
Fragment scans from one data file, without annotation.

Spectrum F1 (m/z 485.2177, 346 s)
69.0699 79 | 91.0547 9 | 120.0445 33 | 130.0650 100
147.0552 14 | 163.0508 9 | 173.0703 8 | 183.0905 8
184.1124 9 | 198.0661 25 | 212.0820 25 | 220.1625 11
312.1127 57 | 313.1087 34 | 329.1403 8 | 339.1235 25
342.1133 11 | 357.1329 28

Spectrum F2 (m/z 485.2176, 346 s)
69.0698 25 | 130.0648 10 | 184.1124 2 | 198.1276 8
215.1303 5 | 215.1549 6 | 244.0722 10 | 304.2646 2
339.1231 8 | 353.1390 11 | 357.1341 100 | 357.1848 4
369.1334 2 | 399.1448 3

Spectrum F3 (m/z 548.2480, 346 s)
301.8742 24 | 314.7800 20 | 337.1064 100 | 341.1012 49
352.1293 29 | 426.2062 23

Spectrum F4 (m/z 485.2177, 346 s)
69.0699 31 | 184.1120 3 | 198.1273 7 | 244.0713 17
304.2545 3 | 337.1043 2 | 338.0951 2 | 352.1301 2
353.1379 14 | 357.1340 100 | 369.1342 9 | 381.1316 8
399.1447 46 | 411.1452 3 | 425.1998 2 | 467.2064 4

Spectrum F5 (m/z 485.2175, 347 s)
69.0699 28 | 130.0650 2 | 184.1127 4 | 198.1278 10
215.1352 12 | 244.0708 13 | 304.2528 4 | 353.1407 13
357.1339 100 | 357.1854 3 | 358.3523 3 | 369.1360 4
381.1338 9 | 399.1437 42 | 467.2072 7

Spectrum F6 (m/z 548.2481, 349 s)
123.0968 19 | 220.1531 23 | 220.1726 22 | 337.1068 47
341.1015 100 | 352.1299 34 | 357.1344 24 | 474.8272 25

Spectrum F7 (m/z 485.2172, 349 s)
69.0699 23 | 130.0651 9 | 131.0856 4 | 135.0438 20
149.0598 13 | 150.0312 11 | 177.0546 18 | 191.1061 22
192.0422 10 | 198.1272 4 | 201.0904 4 | 244.0719 14
329.1404 4 | 337.1058 4 | 339.1232 5 | 353.1396 12
357.1339 100 | 467.2040 4

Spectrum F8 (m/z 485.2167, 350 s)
69.0699 19 | 121.0646 16 | 130.0651 8 | 131.0855 20
133.0648 8 | 135.0439 69 | 149.0599 25 | 150.0310 38
161.0592 13 | 173.0962 14 | 177.0543 66 | 191.1064 65
192.0421 33 | 219.1010 15 | 244.0716 8 | 249.1122 17
357.1342 100 | 467.2067 17

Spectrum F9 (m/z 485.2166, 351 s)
69.0701 11 | 135.0437 6 | 137.0595 7 | 149.0593 8
173.0960 7 | 177.0542 28 | 191.1063 46 | 192.0412 8
201.0906 8 | 219.1015 18 | 244.0711 6 | 248.1032 8
249.1119 11 | 353.1367 7 | 357.1341 51 | 399.1442 18
411.1431 8 | 467.2058 100

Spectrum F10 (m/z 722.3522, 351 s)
107.0489 27 | 131.0490 8 | 137.0595 50 | 145.0648 21
151.0387 28 | 151.0754 15 | 163.0752 100 | 164.0831 18
171.0800 14 | 175.0755 27 | 177.0909 24 | 191.1061 16
203.1064 44 | 221.1176 37 | 241.1221 48 | 259.1328 49
299.1299 13 | 313.1076 9

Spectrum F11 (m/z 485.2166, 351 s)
69.0700 32 | 79.0540 11 | 91.0542 43 | 103.0540 9
120.0443 10 | 121.0649 36 | 130.0649 30 | 131.0849 12
135.0440 77 | 148.0527 9 | 149.0598 39 | 150.0310 100
158.0727 10 | 161.0590 13 | 163.0382 16 | 177.0540 17
304.2606 14 | 436.1255 9

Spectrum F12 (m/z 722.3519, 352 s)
79.0543 9 | 91.0540 35 | 103.0542 55 | 105.0693 21
107.0491 84 | 117.0696 13 | 128.0621 11 | 131.0487 28
131.0852 13 | 137.0596 100 | 143.0853 11 | 145.0649 13
147.0443 10 | 149.0594 11 | 151.0387 27 | 162.0668 9
175.0745 25 | 188.0824 31

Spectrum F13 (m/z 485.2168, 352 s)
69.0699 27 | 130.0647 6 | 131.0853 10 | 135.0437 12
149.0594 9 | 150.0305 19 | 162.0675 6 | 173.0960 6
177.0546 37 | 191.1070 37 | 192.0413 11 | 244.0716 9
249.1107 9 | 313.1487 5 | 353.1392 8 | 357.1340 100
369.1356 7 | 410.6716 6

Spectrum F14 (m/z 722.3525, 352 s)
107.0490 17 | 137.0596 52 | 151.0387 13 | 151.0750 13
163.0751 100 | 164.0831 10 | 175.0747 13 | 177.0908 28
191.1061 8 | 203.1060 66 | 215.1070 9 | 219.1033 8
221.1170 38 | 241.1222 44 | 259.1337 39 | 299.1284 8
304.2547 11 | 313.1060 13

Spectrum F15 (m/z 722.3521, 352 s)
103.0539 17 | 107.0492 81 | 131.0482 16 | 137.0599 100
145.0640 22 | 146.9331 10 | 147.0433 15 | 151.0387 51
151.0744 18 | 163.0751 68 | 164.0825 16 | 175.0744 47
189.0910 14 | 191.1069 15 | 203.1063 52 | 226.0984 12
313.1053 16 | 510.7176 14

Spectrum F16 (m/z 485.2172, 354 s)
69.0698 7 | 98.0585 3 | 134.0274 4 | 177.0543 8
191.1070 7 | 201.0889 5 | 203.9298 3 | 210.0352 4
219.1015 6 | 244.0703 6 | 247.7253 4 | 248.1035 5
357.1343 53 | 394.8405 3 | 399.1444 47 | 467.2063 100

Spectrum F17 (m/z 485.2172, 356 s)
69.0701 17 | 91.0547 9 | 128.9912 9 | 161.0572 8
177.0546 20 | 191.1062 19 | 196.8047 8 | 201.0903 9
220.1645 16 | 260.9498 9 | 284.3004 10 | 353.1400 10
357.1339 100 | 374.1751 14 | 379.7303 9 | 395.7559 11
399.1450 46 | 467.2043 72

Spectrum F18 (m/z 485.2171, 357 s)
55.9968 7 | 69.0698 18 | 133.8523 10 | 173.0988 8
177.0549 16 | 191.1066 14 | 219.0987 9 | 304.2567 13
353.1396 12 | 357.1342 100 | 374.1725 10 | 377.9106 10
399.1429 49 | 460.9775 10 | 467.2071 66

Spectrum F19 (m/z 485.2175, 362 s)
53.3819 65 | 56.7167 62 | 130.0651 100 | 136.5644 77
150.1284 57 | 152.5475 59 | 216.4039 69 | 363.1903 64

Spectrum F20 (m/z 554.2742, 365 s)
135.0438 49 | 151.0750 100 | 156.9536 19 | 171.0820 22
175.0758 35 | 215.1011 19

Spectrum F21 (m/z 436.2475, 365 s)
90.9136 18 | 130.0647 97 | 182.0961 100 | 233.9969 15
263.9660 16 | 345.1667 24

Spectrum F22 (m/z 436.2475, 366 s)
62.9324 16 | 99.0484 19 | 130.0646 100 | 182.0964 63
203.2005 17 | 220.1563 25 | 353.3546 18 | 385.0676 20

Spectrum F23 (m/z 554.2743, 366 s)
151.0758 36 | 167.8441 16 | 215.8270 100 | 217.1214 19
282.9107 17 | 436.1846 15

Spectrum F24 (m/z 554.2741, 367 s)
75.9958 64 | 158.8197 59 | 183.1759 60 | 220.1599 100
